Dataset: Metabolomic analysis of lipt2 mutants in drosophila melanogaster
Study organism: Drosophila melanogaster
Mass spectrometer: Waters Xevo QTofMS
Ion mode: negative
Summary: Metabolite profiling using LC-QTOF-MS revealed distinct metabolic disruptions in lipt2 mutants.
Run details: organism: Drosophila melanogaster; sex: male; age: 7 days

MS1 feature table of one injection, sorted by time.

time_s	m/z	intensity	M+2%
698	94.926	7.2e0	-
698	154.090	1.0e1	-
698	144.914	5.1e0	-
698	98.940	5.1e0	-
698	204.093	4.1e0	-
699	112.986	2.9e1	-
699	195.807	2.0e1	-
699	110.899	2.0e1	-
699	111.083	1.7e1	-
699	144.973	1.5e1	-
699	136.892	1.1e1	-
699	125.050	8.1e0	-
699	101.063	4.1e0	-
699	203.084	3.0e0	-
700	119.034	2.9e1	-
700	191.086	8.1e0	-
700	172.094	7.6e0	-
700	179.840	4.1e0	-
700	115.075	3.0e0	-
700	175.093	3.2e1	-
700	280.122	1.5e1	-
700	349.188	9.1e0	-
700	184.058	8.1e0	-
701	102.953	1.6e1	-
701	155.869	3.0e0	-
701	739.759	2.0e0	-
702	129.016	7.8e0	-
703	709.747	1.5e1	-
703	421.099	4.1e0	-
704	74.942	8.9e0	-
704	99.048	8.1e0	-
705	200.099	1.9e1	-
705	217.044	4.0e1	-
705	254.970	8.1e0	-
706	87.009	1.0e1	-
706	282.127	7.1e0	-
707	131.947	1.2e1	-
707	101.936	7.1e0	-
707	121.038	5.1e0	-
707	128.958	4.0e1	-
707	104.951	4.1e0	-
708	207.070	4.1e0	-
710	105.018	6.1e0	-
710	336.958	6.1e0	-
711	157.995	3.0e1	-
711	143.028	1.7e1	-
711	111.080	1.3e1	-
711	238.988	9.7e0	-
711	244.152	8.1e0	-
711	133.013	6.1e0	-
711	144.924	3.0e0	-
712	197.807	2.0e1	-
712	134.891	1.3e1	-
712	61.023	3.0e0	-
712	110.900	2.3e1	-
712	195.811	1.5e1	-
712	219.046	1.3e1	-
712	111.083	1.3e1	-
712	87.045	1.2e1	-
712	352.943	8.1e0	-
712	103.043	4.1e0	-
713	119.037	3.2e1	-
713	254.961	1.5e1	-
713	96.967	7.1e0	-
713	282.132	7.1e0	-
714	60.017	1.0e1	-
714	120.925	9.1e0	-
714	139.039	2.0e0	-
714	98.945	9.1e0	-
714	138.018	5.1e0	-
715	134.943	1.4e1	-
715	239.106	1.3e1	-
715	199.800	1.1e1	-
715	92.928	1.1e1	-
715	219.039	8.6e0	-
715	129.088	8.1e0	-
716	101.934	8.1e0	-
717	92.932	1.2e1	-
717	336.978	5.4e0	-
718	134.945	1.5e1	-
718	74.943	6.1e0	-
719	73.029	4.1e0	-
719	814.442	1.6e1	-
719	111.081	1.2e1	-
720	181.071	3.7e1	-
720	815.416	3.0e1	-
720	238.993	1.0e1	-
720	224.975	4.1e0	-
720	115.075	2.0e0	-
721	155.070	3.1e1	-
721	202.095	1.7e1	-
721	169.058	1.1e1	-
721	141.827	2.0e0	-
721	200.099	2.5e1	-
721	850.407	1.2e1	-
721	184.060	9.1e0	-
721	129.094	6.1e0	-
721	74.941	6.1e0	-
722	125.043	8.1e0	-
722	98.939	7.1e0	-
722	154.091	6.1e0	-
722	133.057	2.0e0	-
723	131.948	1.1e1	-
723	99.045	9.1e0	-
724	94.926	9.1e0	-
724	236.854	2.0e0	-
724	115.075	2.0e0	-
725	112.900	8.1e0	-
725	173.073	5.1e0	-
726	134.893	1.2e1	-
726	121.033	6.1e0	-
726	120.928	1.4e1	-
726	238.996	1.1e1	-
726	223.018	7.1e0	-
726	61.991	2.0e0	-
726	266.110	2.0e0	-
727	182.073	8.1e0	-
727	160.937	7.7e0	-
727	161.080	3.0e0	-
728	87.011	1.0e1	-
728	165.019	7.1e0	-
728	218.049	4.1e0	-
728	175.094	7.1e0	-
728	156.065	4.1e0	-
729	143.028	1.5e1	-
729	187.061	5.1e0	-
729	114.058	4.1e0	-
729	61.018	2.0e0	-
731	119.036	2.9e1	-
731	125.048	7.1e0	-
731	200.859	7.1e0	-
731	201.804	2.0e0	-
731	173.082	1.2e1	-
731	87.044	1.1e1	-
731	101.934	7.1e0	-
731	104.951	7.1e0	-
731	80.977	3.0e0	-
733	144.972	1.5e1	-
733	197.806	1.2e1	-
733	143.983	7.1e0	-
733	271.016	5.1e0	-
733	233.045	2.9e1	-
733	120.044	3.3e0	-
734	134.898	9.1e0	-
734	109.036	5.1e0	-
735	102.957	1.7e1	-
735	98.943	4.1e0	-
735	324.912	2.0e0	-
735	91.002	7.1e0	-
735	199.807	6.8e0	-
735	256.113	4.1e0	-
735	96.920	2.0e0	-
735	85.033	2.0e0	-
736	74.938	9.1e0	-
736	60.020	8.7e0	-
736	168.989	2.0e0	-
737	219.044	1.2e1	-
737	154.087	7.1e0	-
738	117.015	6.1e0	-
738	200.102	1.9e1	-
738	202.093	1.2e1	-
738	92.928	1.2e1	-
738	131.944	1.0e1	-
738	134.890	8.1e0	-
739	784.152	1.7e1	-
739	134.943	1.3e1	-
740	158.627	5.1e0	-
741	135.044	5.1e0	-
741	153.095	4.1e0	-
741	105.022	3.0e0	-
742	157.994	2.9e1	-
742	116.974	2.4e1	-
742	244.149	7.1e0	-
742	101.058	4.1e0	-
743	217.049	3.5e1	-
743	85.026	2.0e0	-
744	157.997	3.3e1	-
744	120.934	1.3e1	-
744	169.050	1.2e1	-
744	160.945	7.1e0	-
745	116.970	2.1e1	-
745	132.944	3.3e1	-
745	142.022	2.6e1	-
745	110.899	1.9e1	-
745	98.941	8.1e0	-
745	151.036	7.1e0	-
746	155.073	2.3e1	-
746	134.894	1.5e1	-
746	298.120	1.0e1	-
746	136.892	9.1e0	-
747	296.129	1.3e1	-
747	87.007	8.8e0	-
747	128.037	5.7e0	-
747	116.932	5.1e0	-
747	336.960	4.1e0	-
747	185.019	3.0e0	-
747	197.809	1.6e1	-
747	195.811	1.4e1	-
747	804.059	1.3e1	-
747	172.096	1.0e1	-
